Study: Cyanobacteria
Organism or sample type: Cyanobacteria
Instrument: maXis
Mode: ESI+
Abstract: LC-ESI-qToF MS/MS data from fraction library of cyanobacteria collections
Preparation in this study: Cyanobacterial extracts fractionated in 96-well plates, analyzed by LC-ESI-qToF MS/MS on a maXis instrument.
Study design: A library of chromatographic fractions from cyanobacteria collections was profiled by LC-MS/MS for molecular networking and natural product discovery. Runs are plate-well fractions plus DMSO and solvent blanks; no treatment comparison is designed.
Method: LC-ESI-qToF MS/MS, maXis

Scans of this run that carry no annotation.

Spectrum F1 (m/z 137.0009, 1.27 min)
97.9947 18 | 99.9901 12 | 106.9993 62 | 114.9827 7 | 115.0190 6 | 115.9776 6 | 116.0046 100 | 124.9608 8 | 125.0095 13 | 134.9423 9

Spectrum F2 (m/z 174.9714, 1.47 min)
97.9935 30 | 106.9983 71 | 116.0047 100 | 125.0094 17 | 137.0006 16 | 137.9963 13 | 138.9514 11 | 146.0066 34 | 147.0034 14 | 156.9628 23

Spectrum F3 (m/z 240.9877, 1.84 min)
116.0006 9 | 139.9703 8 | 150.8775 10 | 162.9728 100 | 164.9683 12 | 174.9599 9 | 180.9822 50 | 184.0956 8 | 198.9965 14 | 201.1632 8

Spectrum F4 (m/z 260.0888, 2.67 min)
140.9896 10 | 164.0926 10 | 217.0886 14 | 218.9754 11 | 219.0982 100 | 220.0970 12 | 228.0617 45 | 229.0695 16 | 237.1087 14 | 260.0902 60

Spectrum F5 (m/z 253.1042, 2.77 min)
154.0505 6 | 169.0557 6 | 193.0835 19 | 194.0900 8 | 195.1020 8 | 197.1140 8 | 227.0843 6 | 234.9476 6 | 251.1616 7 | 253.1039 100

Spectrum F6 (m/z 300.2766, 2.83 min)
140.1408 11 | 145.1008 8 | 219.0986 22 | 220.1021 30 | 223.0935 8 | 239.1210 8 | 263.7348 8 | 264.2350 9 | 298.1541 9 | 300.2763 100

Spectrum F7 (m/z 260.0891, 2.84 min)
219.0992 100 | 220.1014 6 | 228.0619 23 | 237.1083 12 | 260.0878 20

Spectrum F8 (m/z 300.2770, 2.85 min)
102.9955 9 | 140.1432 10 | 163.0752 9 | 177.0458 7 | 219.0964 22 | 220.1033 35 | 235.1660 12 | 237.1178 8 | 263.7353 13 | 300.2759 100

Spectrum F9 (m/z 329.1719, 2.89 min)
109.1019 5 | 174.1378 5 | 177.0883 6 | 253.1028 12 | 258.1204 5 | 269.1513 8 | 271.1695 46 | 272.1738 11 | 327.1516 6 | 329.1718 100

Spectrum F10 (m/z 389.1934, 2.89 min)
109.0655 19 | 109.1000 21 | 121.0623 17 | 165.0834 20 | 223.1362 16 | 274.1437 13 | 329.1735 15 | 371.1838 22 | 387.1752 91 | 389.1935 100

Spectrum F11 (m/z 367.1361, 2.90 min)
109.1000 19 | 149.0913 22 | 195.1024 17 | 289.1415 19 | 309.1335 17 | 337.1193 24 | 349.1281 25 | 365.1208 100 | 365.1956 38 | 367.1329 62

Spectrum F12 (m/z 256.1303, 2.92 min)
105.0712 10 | 109.1036 14 | 138.0651 8 | 149.9062 8 | 171.1245 10 | 183.0846 9 | 205.0618 9 | 208.1075 9 | 213.1597 10 | 256.1307 100

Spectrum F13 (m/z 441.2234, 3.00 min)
159.1140 19 | 167.1053 15 | 235.0963 20 | 237.1547 18 | 257.1099 15 | 286.0693 14 | 288.1299 20 | 329.1714 30 | 423.2466 26 | 441.2231 100

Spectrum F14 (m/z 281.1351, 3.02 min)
151.0783 8 | 168.0996 7 | 205.1303 8 | 223.0990 16 | 239.1107 7 | 263.1218 19 | 263.1620 8 | 279.1596 13 | 279.1866 14 | 281.1353 100

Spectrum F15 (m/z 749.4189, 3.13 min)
207.1380 13 | 345.1635 19 | 372.1540 12 | 388.6758 12 | 405.1707 14 | 689.3526 12 | 745.4014 13 | 747.2886 13 | 747.4037 23 | 749.4208 100

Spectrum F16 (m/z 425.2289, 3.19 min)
109.1007 12 | 174.0656 12 | 188.0498 12 | 201.0528 12 | 310.1107 18 | 314.1228 12 | 345.1765 17 | 385.1868 14 | 423.2135 29 | 425.2298 100

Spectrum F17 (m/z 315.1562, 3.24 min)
135.0929 9 | 137.0688 9 | 147.0859 9 | 173.0938 9 | 202.1024 9 | 230.8949 10 | 233.9778 9 | 313.1326 11 | 313.1809 68 | 315.1595 100

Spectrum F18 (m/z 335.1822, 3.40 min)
201.0901 4 | 207.0838 4 | 215.1444 5 | 227.1010 4 | 241.0906 4 | 276.1248 4 | 315.1957 4 | 333.1323 6 | 333.2007 20 | 335.1816 100

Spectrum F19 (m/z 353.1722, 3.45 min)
109.0992 14 | 171.1162 11 | 219.0842 11 | 237.1627 11 | 276.9813 12 | 295.1299 14 | 296.1302 17 | 351.1814 13 | 351.2128 13 | 353.1690 100

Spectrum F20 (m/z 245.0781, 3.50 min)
157.1023 11 | 179.0726 9 | 180.1663 10 | 191.0660 11 | 193.0907 10 | 206.0940 12 | 225.1687 9 | 231.1786 9 | 243.1394 12 | 245.0765 100

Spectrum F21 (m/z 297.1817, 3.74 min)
137.1336 5 | 156.9842 5 | 157.1065 5 | 159.1136 5 | 214.9156 5 | 223.1543 5 | 238.0040 5 | 269.1426 5 | 295.1671 41 | 297.1830 100

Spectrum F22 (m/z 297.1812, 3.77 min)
109.1010 16 | 157.0990 9 | 178.1310 10 | 197.1609 10 | 211.1062 10 | 220.0994 9 | 243.0943 10 | 295.1807 44 | 295.2250 32 | 297.1835 100

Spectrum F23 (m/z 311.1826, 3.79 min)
137.0202 16 | 221.1479 26 | 222.1543 7 | 239.1605 7 | 262.1501 7 | 263.1586 14 | 277.1772 4 | 309.1271 8 | 309.2021 5 | 311.1812 100

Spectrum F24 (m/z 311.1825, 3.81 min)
137.0195 42 | 138.0213 8 | 221.1511 31 | 239.1598 9 | 261.1450 10 | 263.1612 17 | 279.1604 11 | 293.1699 10 | 309.1619 7 | 311.1833 100

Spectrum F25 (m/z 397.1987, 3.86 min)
135.1204 11 | 143.0750 12 | 146.0712 11 | 230.1057 13 | 290.1210 12 | 331.0348 13 | 353.2164 13 | 375.1799 13 | 395.2203 13 | 397.1971 100

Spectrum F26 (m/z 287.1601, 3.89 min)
117.0643 10 | 139.1102 11 | 142.1265 10 | 152.0928 12 | 203.1047 11 | 241.1988 10 | 245.1093 10 | 284.3041 10 | 285.2804 12 | 287.1610 100

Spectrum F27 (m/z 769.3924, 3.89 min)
355.1861 14 | 356.1920 5 | 437.1929 100 | 438.1959 37 | 439.1987 3 | 769.3884 3

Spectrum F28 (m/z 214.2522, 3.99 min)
107.0257 8 | 125.9836 13 | 127.0384 8 | 135.0505 10 | 150.0596 10 | 160.0471 8 | 176.0859 7 | 195.1036 9 | 201.0419 8 | 214.2517 100

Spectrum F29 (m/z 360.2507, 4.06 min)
134.0695 34 | 137.0612 41 | 159.1132 37 | 180.0939 40 | 197.1047 44 | 237.1054 64 | 264.9001 36 | 301.1802 36 | 358.1597 84 | 360.2472 100

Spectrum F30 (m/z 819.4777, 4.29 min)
232.1050 7 | 235.1258 7 | 267.0291 9 | 351.2392 8 | 397.1854 9 | 421.2343 100 | 422.2386 27 | 423.2343 12 | 800.4164 9 | 817.3986 14
